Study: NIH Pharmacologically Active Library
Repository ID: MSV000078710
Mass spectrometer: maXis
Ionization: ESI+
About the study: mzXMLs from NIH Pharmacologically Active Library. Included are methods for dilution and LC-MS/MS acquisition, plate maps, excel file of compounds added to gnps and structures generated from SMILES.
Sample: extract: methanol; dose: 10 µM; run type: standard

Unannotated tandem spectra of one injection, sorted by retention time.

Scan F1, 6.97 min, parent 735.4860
163.1143   48, 206.1257   42, 209.0823   58, 220.0461   95, 235.0036   39
235.1257   58, 293.1279   40, 299.1593   82, 300.8001   81, 315.1581   53
335.1238   56, 348.1978   85, 359.2135   68, 368.3477   69, 385.0956   56
392.8558   50, 415.7890   77, 443.2527   47, 455.2541   53, 455.3730   68
472.3427   53, 476.2741   61, 481.4176   65, 508.2672   45, 558.2910   65
593.9680   52, 596.3958   42, 664.4637   69, 678.7404   47, 679.3991   53
712.0552   56, 717.9625   47, 722.9521   69, 733.5163   44, 733.9372   55
735.4858   100

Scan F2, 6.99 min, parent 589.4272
61.8884   10, 135.0761   12, 159.9648   9, 196.8987   14, 221.0982   9
229.1547   12, 235.1316   9, 245.0988   11, 251.1305   9, 259.1838   12
307.1570   11, 307.2093   15, 309.2010   12, 347.1363   13, 372.1263   8
393.2422   7, 398.0999   11, 421.2774   9, 429.2561   9, 434.2145   11
438.3134   9, 469.3969   8, 470.3633   11, 483.9359   9, 494.4168   10
499.3262   12, 508.3573   9, 513.1290   9, 535.1891   9, 547.4108   8
577.4897   8, 586.3622   11, 587.3795   14, 587.4229   9, 587.5532   9
589.4274   100

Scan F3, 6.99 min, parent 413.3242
71.0864   18, 95.0810   18, 140.9587   6, 143.1077   17, 172.8693   13
174.1251   13, 188.1416   16, 189.0102   17, 189.1566   11, 227.1647   11
267.1188   15, 277.8151   10, 282.1946   15, 301.1384   13, 302.1096   18
303.1622   14, 303.2211   12, 312.2251   18, 315.1508   17, 316.0595   14
324.3576   18, 343.1651   15, 358.1767   12, 363.1698   15, 367.4036   11
368.2624   15, 370.0559   11, 375.2773   18, 396.4100   10, 410.2474   3
410.3764   9, 410.4893   13, 411.3849   13, 413.3239   100

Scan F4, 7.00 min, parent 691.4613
76.0535   21, 149.0199   19, 152.0135   16, 166.0941   16, 193.1576   15
197.9838   28, 238.8574   15, 258.1716   18, 278.2101   14, 302.8504   16
307.1047   15, 350.8954   16, 353.2518   15, 355.1284   16, 358.3161   19
370.6879   15, 385.7830   21, 414.7707   14, 445.9634   18, 447.4525   15
474.9586   19, 495.7631   20, 501.7369   16, 510.2386   16, 519.7006   20
570.5183   24, 574.6235   17, 596.1573   14, 605.9503   16, 645.4395   15
675.6118   18, 680.2965   20, 688.5754   14, 689.3486   15, 689.4636   15
691.4578   100

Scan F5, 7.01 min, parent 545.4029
119.0845   7, 120.0879   5, 136.0912   6, 174.0252   8, 190.9510   6
225.8766   7, 227.1286   5, 246.0938   8, 263.1263   5, 264.1507   7
271.1118   6, 279.0505   5, 297.1933   5, 307.8690   7, 313.1929   7
320.1446   5, 386.3656   9, 387.2229   5, 432.2757   7, 436.2989   6
452.2055   7, 464.1338   7, 497.3951   6, 499.3546   6, 500.3825   7
507.3608   5, 513.2551   6, 521.8807   5, 526.0858   6, 543.3113   6
543.4412   5, 543.7985   6, 545.4003   100

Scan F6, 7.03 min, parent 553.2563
95.0141   24, 107.9673   19, 117.9578   39, 119.0824   48, 119.9549   37
133.9704   19, 135.9751   21, 149.1268   22, 167.9408   19, 173.9937   18
186.8856   22, 242.0980   19, 243.1106   31, 250.9160   23, 259.9558   22
279.8257   23, 280.7687   22, 280.9688   19, 308.0191   20, 315.1260   19
347.9785   19, 409.1394   18, 419.1679   19, 437.2014   22, 438.2883   23
444.1704   19, 451.9389   20, 453.3447   20, 453.9467   19, 465.2406   32
480.3174   19, 524.4071   20, 550.6088   19, 551.3532   19, 551.6366   37
553.2518   100

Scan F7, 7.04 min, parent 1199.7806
142.0857   15, 156.1366   11, 210.1483   16, 219.1798   15, 259.1734   17
263.2070   11, 307.0593   11, 323.1865   11, 329.2471   12, 373.2673   11
376.3174   14, 458.7426   11, 467.3164   16, 497.5016   11, 519.3331   12
553.2610   11, 554.2750   10, 563.2207   12, 565.3293   12, 602.3105   10
610.6921   14, 621.2925   11, 670.0309   16, 684.0391   10, 691.7857   12
743.5547   14, 897.5870   12, 898.4876   12, 921.5685   13, 923.5917   14
934.6695   10, 1185.9891   15, 1196.7501   11, 1197.7268   20, 1197.7711   24
1199.7690   100

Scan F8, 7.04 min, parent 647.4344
60.0376   20, 148.0593   21, 165.0926   24, 203.1446   15, 215.0905   21
251.1462   20, 273.1211   16, 283.2654   16, 309.9993   19, 328.8572   21
329.1568   13, 329.2363   17, 342.9291   11, 350.0085   15, 373.2327   11
383.1215   11, 391.2870   20, 399.3000   15, 464.6613   15, 472.3206   8
518.1726   12, 583.3105   13, 591.3124   19, 607.4747   18, 642.5654   18
645.4747   7, 647.4327   100

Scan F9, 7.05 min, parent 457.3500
95.0849   6, 173.1310   5, 188.1069   7, 204.9043   10, 210.1194   9
252.1944   5, 261.1380   6, 262.7841   5, 262.9455   3, 270.7583   8
276.1820   5, 277.8250   5, 288.1670   6, 289.8079   4, 291.8240   4
294.0893   7, 299.2657   7, 302.0231   6, 317.2104   7, 342.2622   4
348.7845   5, 354.9933   10, 356.7918   7, 358.8398   7, 363.9856   8
374.3370   6, 387.1171   6, 394.2769   10, 399.2641   5, 412.3219   7
416.9501   7, 430.9070   6, 438.3841   5, 455.3386   4, 455.7421   3
457.3507   100

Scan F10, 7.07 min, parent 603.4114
133.0826   20, 143.0696   20, 147.0559   18, 172.1060   19, 178.9936   20
194.9958   20, 197.9866   22, 199.1505   21, 207.0982   34, 215.9875   17
223.1389   21, 227.8941   20, 243.0527   27, 259.2215   22, 263.9146   19
291.1580   16, 309.2078   18, 310.2727   24, 325.2327   20, 361.1622   16
371.1746   21, 381.9886   16, 397.2345   20, 402.7874   20, 417.2671   21
435.2020   17, 480.3522   23, 494.3503   16, 498.2477   21, 517.3845   25
528.5720   23, 557.3788   16, 572.1165   18, 601.5015   15, 601.5507   16
603.4092   100

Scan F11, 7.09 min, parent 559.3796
131.9920   11, 155.9576   13, 159.1202   14, 184.8835   12, 207.0869   12
208.7715   13, 215.0468   9, 223.1391   13, 262.9037   7, 267.1677   8
280.8656   8, 283.9460   8, 305.2346   7, 312.0318   8, 321.1967   12
330.8093   9, 391.4250   10, 394.0045   8, 402.1887   11, 412.2737   11
419.2497   7, 424.3510   10, 434.2478   12, 453.1670   11, 468.6600   16
477.2474   11, 514.4419   9, 521.2991   9, 532.1199   14, 540.3928   10
542.5371   10, 555.4262   13, 556.3084   7, 557.4356   8, 557.4778   10
559.3790   100

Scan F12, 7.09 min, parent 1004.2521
210.0215   45, 216.9129   100, 226.9608   88, 302.2066   95, 307.0978   91
324.8095   67, 327.7611   71, 343.0067   66, 354.1690   47, 362.9234   66
375.8328   84, 375.8714   67, 415.0222   60, 431.0932   62, 432.0897   62
441.3564   62, 450.7003   74, 465.2151   55, 489.7591   43, 511.4488   52
527.2598   50, 553.3830   57, 651.0187   52, 651.4352   60, 657.9894   55
677.6984   67, 718.3196   50, 727.3306   47, 742.9637   66, 744.3368   43
776.7130   55, 807.6784   50, 837.5606   45, 853.5046   52, 943.9437   66
949.6923   52

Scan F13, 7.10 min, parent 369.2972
79.0028   42, 90.0322   42, 105.0711   10, 105.1037   53, 120.0880   54
133.1033   34, 136.1214   32, 137.1357   43, 142.9411   22, 152.9893   36
187.9542   14, 198.1267   34, 202.8385   40, 269.2179   29, 281.0424   34
298.1308   40, 299.1592   41, 308.7008   19, 308.8757   21, 314.6706   38
324.3219   37, 356.2246   21, 369.2964   100

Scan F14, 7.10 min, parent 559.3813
105.0017   32, 111.0623   18, 145.0356   12, 172.1009   28, 184.8916   19
215.0643   22, 235.0585   18, 237.2422   20, 249.1569   22, 251.1526   19
254.1834   23, 260.8488   16, 265.0087   23, 277.1588   23, 280.1522   20
280.1922   15, 329.1931   22, 349.6514   21, 355.0723   26, 374.1833   18
401.7777   20, 407.4305   24, 409.2202   15, 411.1510   15, 433.1909   17
484.7376   16, 498.5146   18, 517.1133   18, 517.3215   16, 519.3243   14
521.3651   17, 537.4266   19, 551.1053   16, 555.8813   13, 557.3792   15
559.3754   100

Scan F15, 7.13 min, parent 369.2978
93.9819   65, 106.0649   51, 171.0008   56, 195.0710   61, 201.1582   65
211.0293   49, 215.9905   67, 221.0716   54, 221.1545   53, 224.1421   19
226.1609   61, 228.2098   84, 231.1386   86, 252.0934   47, 259.2472   100
264.2381   60, 265.0249   74, 268.9860   68, 269.2178   81, 305.2833   88
306.3658   72, 306.6794   21, 310.2097   79, 312.1759   60, 326.2566   81
340.3321   51, 346.3951   79, 365.9515   75, 367.2281   82

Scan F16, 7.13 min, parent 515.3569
97.0670   11, 110.0662   16, 125.1567   16, 129.9897   10, 144.0115   11
175.1219   10, 177.0896   12, 186.8969   14, 189.1320   13, 190.1022   15
202.0936   11, 220.8083   10, 225.0996   11, 227.1467   10, 246.1594   13
257.1493   11, 278.0474   12, 293.1278   14, 315.1650   12, 316.1162   11
327.1271   11, 331.2328   14, 365.1790   14, 366.9498   16, 377.2540   11
384.1768   15, 394.9452   14, 395.1865   10, 407.2376   11, 439.2493   10
461.2612   11, 467.3209   11, 506.9128   10, 510.8503   14, 513.4672   10
515.3524   100

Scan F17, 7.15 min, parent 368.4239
109.1019   18, 129.0158   18, 135.1178   20, 157.0332   29, 167.0831   19
175.2219   10, 184.8915   38, 192.0941   9, 204.0847   19, 215.1227   28
220.1256   18, 226.0860   18, 238.0798   24, 245.1642   15, 267.0310   24
273.7860   23, 278.1702   21, 279.2534   23, 280.1788   21, 321.2252   30
351.2011   17, 351.2459   23, 352.2836   21, 366.1723   12, 368.4258   100

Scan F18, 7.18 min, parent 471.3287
101.0623   18, 142.9362   19, 147.1210   17, 155.0466   26, 164.9289   20
203.1474   12, 213.1624   14, 218.0986   19, 228.7451   16, 234.1194   20
261.1702   16, 262.1456   14, 270.1851   16, 274.8341   17, 283.2419   21
311.1392   12, 323.1291   16, 332.2114   16, 334.1768   13, 336.1882   11
343.2607   14, 350.2617   12, 371.1888   20, 386.2755   12, 392.3033   15
399.0692   15, 399.2044   20, 407.2855   25, 439.5140   21, 449.2476   16
451.4269   18, 455.3724   22, 463.6877   12, 469.1035   12, 469.3277   23
471.3273   100

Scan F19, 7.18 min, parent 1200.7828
146.9039   15, 219.1728   14, 226.9576   13, 243.1303   11, 248.9745   16
260.1740   12, 311.3007   13, 398.8863   13, 471.2268   12, 474.2733   16
489.3624   12, 490.2389   13, 539.2225   15, 541.1653   19, 582.7432   13
639.3958   14, 732.4058   13, 741.0709   14, 741.7537   15, 792.4947   15
820.4888   14, 899.8420   12, 921.5607   13, 924.6078   15, 928.0910   14
933.9391   16, 982.4833   20, 1068.6896   12, 1084.7094   19, 1111.0347   12
1126.5258   14, 1181.0110   12, 1197.6558   12, 1197.7295   17, 1198.7599   32
1200.7678   100

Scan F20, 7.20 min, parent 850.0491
90.9732   19, 112.9560   16, 154.9947   18, 163.1066   18, 226.9398   19
234.0282   19, 246.9249   20, 251.1147   16, 262.8810   23, 274.9432   13
297.0081   15, 311.1955   13, 343.0066   16, 347.2884   19, 353.8057   19
358.3123   14, 379.9532   19, 388.8736   24, 444.2796   13, 463.2253   13
471.9705   18, 490.2084   14, 499.2346   18, 542.2635   17, 552.0213   14
554.9431   14, 563.9564   14, 627.8884   21, 655.9877   15, 675.9566   17
675.9854   13, 691.0219   15, 697.6929   14, 808.0059   100, 810.9963   16
846.5875   16

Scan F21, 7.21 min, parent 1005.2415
184.8889   26, 242.1600   25, 251.1778   23, 268.0011   19, 276.1391   21
285.0235   21, 305.1720   19, 339.0335   27, 343.0176   24, 358.0562   19
369.2867   28, 415.2613   22, 421.2161   27, 427.2421   24, 441.2978   28
453.3661   28, 455.3175   26, 515.4987   19, 550.3625   18, 576.8920   23
634.4135   18, 737.3917   30, 743.2999   19, 760.4578   23, 765.8790   24
791.3750   22, 793.5096   29, 799.4074   24, 841.3721   17, 914.5113   21
939.8734   17, 1001.4522   31, 1001.7167   20, 1003.2308   49, 1003.5410   26
1005.2425   100

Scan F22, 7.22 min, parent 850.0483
102.0191   19, 105.9748   22, 117.0906   23, 132.9886   23, 140.0929   24
173.9913   21, 215.1550   23, 236.9574   18, 248.9214   19, 265.0283   22
265.9590   25, 293.1587   23, 359.9420   19, 367.1216   18, 368.9696   17
385.2285   25, 391.3110   18, 435.3478   21, 446.7249   21, 453.2944   17
481.9069   22, 499.6086   19, 535.4355   26, 543.9337   18, 544.9786   18
563.9631   20, 655.9868   17, 674.2887   19, 675.9487   17, 695.9859   19
751.5221   17, 754.7884   17, 807.6562   28, 808.0047   100, 808.9956   30
848.0540   25

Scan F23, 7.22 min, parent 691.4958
107.9695   19, 128.9526   20, 243.0934   16, 250.1917   17, 259.0680   22
278.8447   18, 280.0458   19, 284.8994   15, 301.1282   20, 310.2731   25
324.8240   18, 336.9043   18, 350.0462   20, 356.2202   20, 357.2736   21
359.2627   18, 369.1646   27, 413.2565   21, 419.8288   32, 427.2137   33
463.0972   19, 486.2333   16, 487.3003   25, 503.3748   16, 541.2448   16
561.3430   16, 567.3287   23, 597.5095   18, 605.4341   22, 640.4136   15
640.9225   20, 664.4330   15, 670.5727   26, 682.5103   23, 689.5844   18
691.4874   100

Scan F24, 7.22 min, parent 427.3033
148.1272   23, 178.9832   31, 188.1426   21, 211.0872   23, 217.1799   7
219.0935   13, 227.0839   21, 286.2414   17, 307.1294   25, 310.1293   8
311.2730   16, 323.1296   17, 323.2297   20, 338.9275   15, 354.3003   20
357.7101   5, 368.2513   17, 369.2679   10, 372.8103   15, 385.2363   19
386.2369   19, 405.2362   25, 424.2856   16, 424.4086   9, 427.3015   100

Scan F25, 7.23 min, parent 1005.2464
132.9886   22, 163.1067   36, 213.1424   30, 241.0651   22, 256.9261   22
268.0111   29, 301.2077   18, 325.2833   30, 339.7158   22, 359.0288   18
376.0106   29, 403.2993   22, 434.7542   24, 443.3701   20, 447.0867   18
453.3664   22, 477.2781   30, 515.1918   20, 518.9073   22, 521.1949   29
528.4582   21, 558.5125   17, 565.9216   21, 583.3015   26, 593.6529   22
723.9802   25, 738.0464   24, 743.3384   22, 753.6843   23, 785.4407   21
801.4182   18, 925.8987   25, 939.4593   19, 1002.4484   22, 1003.2656   54
1005.2390   100

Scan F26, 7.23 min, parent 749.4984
158.9672   15, 162.0788   24, 196.1093   17, 223.1303   21, 225.0699   15
235.0067   14, 274.8015   16, 284.1809   22, 319.0923   24, 331.8637   16
332.1212   14, 346.7881   15, 368.3391   23, 377.1770   18, 383.2076   26
398.2035   15, 413.2281   15, 417.2148   19, 419.0258   18, 458.9178   24
459.7539   13, 464.2457   17, 471.4305   26, 479.1757   29, 485.1806   20
487.2784   14, 514.8621   17, 520.2230   17, 525.3425   17, 529.3325   21
549.6815   21, 635.3417   17, 665.5006   12, 707.2624   18, 747.4600   24
749.4970   100

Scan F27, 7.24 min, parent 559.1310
72.0631   29, 131.9783   32, 180.0711   19, 207.0325   20, 213.1074   24
215.0614   26, 224.0706   33, 225.0340   23, 241.1577   19, 252.1535   21
261.1768   19, 265.0250   21, 269.0187   19, 277.2350   23, 285.0135   22
292.1949   26, 301.0591   19, 320.8366   21, 329.9628   19, 357.0701   20
357.2584   22, 412.3909   19, 423.8510   27, 435.4723   25, 470.4369   21
504.2592   21, 515.2864   23, 517.3532   57, 535.3662   20, 541.1010   19
545.3781   19, 554.7136   27, 556.2568   23, 557.3833   20, 557.4921   22
559.1275   100

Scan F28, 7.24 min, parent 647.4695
137.0658   23, 157.0931   22, 173.0867   15, 181.1544   21, 248.0491   22
309.1920   18, 311.2869   22, 312.3378   13, 314.7942   18, 316.1694   12
325.1432   13, 329.1859   21, 363.2724   15, 373.4329   21, 391.1967   14
396.3864   19, 407.3060   12, 418.1461   16, 423.9739   28, 425.0401   20
431.1966   17, 461.1716   13, 468.1475   13, 481.3040   14, 508.3344   15
533.2500   19, 533.8476   19, 561.3192   16, 561.4000   42, 573.6986   12
588.3497   15, 601.4272   16, 605.4166   17, 626.5826   16, 645.5055   14
647.4666   100

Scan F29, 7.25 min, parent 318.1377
63.0415   11, 105.0466   13, 105.0698   11, 106.0649   13, 114.0108   22
114.9766   11, 116.0065   15, 120.0705   10, 121.1021   7, 122.0919   12
128.0117   9, 131.0448   7, 133.1045   10, 141.0218   100, 142.0238   10
143.0224   18, 143.0816   7, 144.0211   7, 145.0668   12, 146.0850   8
150.1233   9, 161.0963   51, 162.0993   9, 171.1050   8, 178.1187   13
183.1125   9, 191.0859   9, 207.0754   11, 210.0821   11, 218.1929   8
225.1534   7, 229.0525   12, 249.9178   11, 298.1721   7, 305.1512   7
316.3039   8

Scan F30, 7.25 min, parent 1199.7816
259.1736   56, 342.7745   63, 347.1587   52, 391.2361   59, 408.2545   52
439.7523   94, 456.8436   57, 464.7088   57, 490.6978   57, 495.2095   56
501.3939   81, 537.3807   65, 545.2851   61, 555.9283   56, 606.6807   52
623.3932   63, 629.6303   69, 731.4239   56, 751.2599   52, 751.8655   87
786.3834   54, 789.9650   70, 804.8359   83, 825.8745   100, 828.6967   65
866.6845   61, 886.6495   52, 905.3680   63, 921.5430   98, 922.5800   76
1003.2421   52, 1152.7166   69, 1181.7168   57, 1188.8293   56, 1196.7726   78
1197.7301   96

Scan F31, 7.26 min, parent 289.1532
113.9503   17, 121.9204   31, 129.0701   21, 141.8439   22, 148.1732   32
167.0368   24, 171.0815   13, 174.0884   20, 186.1278   24, 190.1626   20
217.1417   35, 224.0140   22, 230.1513   29, 231.1629   27, 232.1231   33
232.1625   20, 233.1613   25, 243.1639   35, 245.1799   29, 246.1876   34
250.1758   25, 254.1676   27, 257.1143   23, 258.1884   28, 260.1101   25
270.9121   33, 271.8958   12, 272.1994   100, 272.7826   12, 273.2037   40
274.2045   27, 287.1208   29

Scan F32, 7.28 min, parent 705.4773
108.8729   16, 124.0769   21, 184.8888   12, 188.1424   14, 267.1253   16
301.2087   15, 327.2422   13, 340.9858   14, 341.1182   18, 360.1116   12
378.4610   17, 379.3249   13, 385.2320   18, 392.2404   13, 395.0835   13
406.0214   16, 418.8054   14, 436.1492   14, 438.1383   13, 462.3475   20
506.1287   15, 539.3567   14, 579.9767   21, 587.3360   15, 592.3389   13
601.3926   14, 603.3367   12, 618.6315   15, 644.9641   15, 646.0513   21
646.3889   23, 647.3643   21, 653.0208   23, 691.1158   14, 702.4216   16
705.4755   100

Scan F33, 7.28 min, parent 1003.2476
150.8819   28, 216.9246   27, 218.9225   31, 221.0893   28, 225.0368   31
226.9622   23, 262.7455   32, 281.0389   24, 281.0623   27, 301.0554   34
355.0705   35, 356.0694   23, 359.0322   25, 368.0332   33, 388.8695   38
431.0776   30, 479.4062   26, 482.8200   35, 501.2332   34, 504.1203   30
515.2500   26, 550.7453   25, 554.2633   26, 562.3472   23, 589.2960   39
640.7203   24, 655.6427   33, 665.5615   24, 748.7413   34, 862.1198   29
943.7823   23, 984.1251   25, 996.7651   28, 1001.5590   28, 1001.7354   25
1003.2451   100

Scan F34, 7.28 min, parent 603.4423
91.0947   22, 110.0640   25, 111.1168   24, 139.1497   17, 164.9878   16
179.0069   14, 180.9877   21, 198.0146   18, 230.0082   41, 234.1530   15
250.1159   16, 260.0168   24, 263.0908   19, 265.1642   15, 310.1886   16
317.7779   17, 329.2002   17, 403.2190   19, 442.3644   16, 471.3652   16
493.2491   16, 516.3439   16, 517.3641   15, 517.4027   22, 518.3779   28
532.7488   22, 534.3716   18, 535.9094   18, 557.0736   18, 561.3829   29
562.3921   16, 563.4144   16, 600.0560   20, 601.0461   19, 601.4344   19
603.4453   100

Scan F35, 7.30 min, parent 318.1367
63.0588   12, 100.9983   10, 101.8723   10, 104.0575   11, 105.0486   9
105.0722   21, 105.9521   10, 109.1015   11, 114.0110   100, 115.0107   10
115.0583   8, 116.0051   10, 121.0801   10, 121.0998   10, 129.0768   11
132.0880   10, 133.1040   29, 134.0971   9, 135.1038   11, 140.9421   10
140.9870   9, 141.0213   90, 142.0246   8, 143.0190   34, 143.8515   11
146.0776   11, 148.1852   10, 150.1298   9, 158.0999   10, 161.0965   12
162.1005   8, 178.1237   15, 211.0350   11, 244.1711   9, 274.0989   10
292.2015   9

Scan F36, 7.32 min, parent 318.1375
57.0816   8, 74.9640   6, 114.0127   38, 116.0099   24, 132.0766   6
133.1013   9, 135.0785   9, 135.1086   7, 136.0773   6, 138.0898   8
139.0984   6, 139.1146   12, 140.9115   8, 141.0225   100, 142.0234   8
143.0186   24, 144.0952   6, 145.0620   7, 150.1323   8, 156.0148   6
161.0963   17, 162.1041   8, 178.1216   8, 197.0860   8, 216.0023   6
220.1110   6, 223.1510   6, 235.1500   7, 258.2484   7, 260.1486   6
265.0185   6, 275.0687   8, 280.2389   9, 304.1577   8

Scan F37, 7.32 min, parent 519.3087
115.9604   11, 120.0574   11, 122.0963   11, 147.1188   12, 150.0031   16
184.8862   13, 226.0562   13, 230.2167   12, 243.1338   43, 244.1401   15
253.1279   14, 257.2579   19, 262.1459   12, 274.8310   11, 275.0389   11
275.2634   14, 281.0691   11, 284.2546   12, 309.1276   13, 310.1502   12
324.9817   11, 347.0326   11, 395.3370   11, 399.3041   12, 421.2898   12
463.2503   12, 471.4346   11, 476.3087   11, 477.2517   12, 478.3089   15
479.3564   12, 481.3575   11, 487.4978   11, 516.3999   50, 517.4001   29
519.3062   100

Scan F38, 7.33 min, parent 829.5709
123.1255   13, 137.1380   13, 138.9503   13, 176.0793   11, 203.0852   11
219.1789   12, 263.0490   11, 275.0620   13, 283.1249   13, 300.1101   20
409.2994   14, 538.2621   12, 553.4439   11, 591.4095   11, 684.4507   12
688.4531   18, 712.4640   12, 715.3463   14, 715.4249   16, 716.4380   37
717.4440   40, 718.4394   17, 727.4858   15, 728.1951   11, 754.4926   28
755.4955   100, 756.4986   78, 757.5017   47, 758.4770   17, 773.4960   18
774.4891   13, 787.3436   11, 801.5934   14, 811.5608   13, 812.5766   19
829.5720   27

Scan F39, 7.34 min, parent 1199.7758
191.0832   3, 219.1740   7, 220.1701   3, 221.1723   3, 242.9102   2
259.1774   2, 260.1647   2, 301.2111   2, 354.3002   3, 357.1193   3
382.1679   3, 426.2638   2, 522.4814   2, 525.4381   2, 589.6008   3
686.4336   3, 789.4953   2, 895.5912   3, 897.5872   4, 899.5682   3
899.5859   2, 900.5942   3, 919.5762   4, 921.5794   4, 922.5782   5
1102.2500   3, 1124.7307   3, 1129.1471   3, 1195.5050   2, 1195.7311   5
1196.1010   2, 1196.7424   9, 1197.5951   5, 1197.7491   28, 1198.0980   3
1199.7682   100

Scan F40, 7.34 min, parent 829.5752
181.0901   10, 203.0710   8, 243.1382   13, 295.1487   12, 370.1556   9
418.6917   8, 424.8473   10, 442.3899   8, 497.4399   10, 554.3271   14
571.4793   9, 572.4313   10, 687.4316   17, 688.4376   10, 715.4240   12
716.4238   14, 717.4493   36, 726.4997   10, 727.4917   14, 727.5097   19
727.5195   16, 728.5551   9, 739.4624   10, 754.4746   11, 754.5037   10
755.4984   100, 756.5021   56, 756.7415   8, 757.5005   22, 758.5240   12
773.5086   19, 785.6190   10, 786.5762   12, 792.8990   8, 811.5687   14
829.5731   29
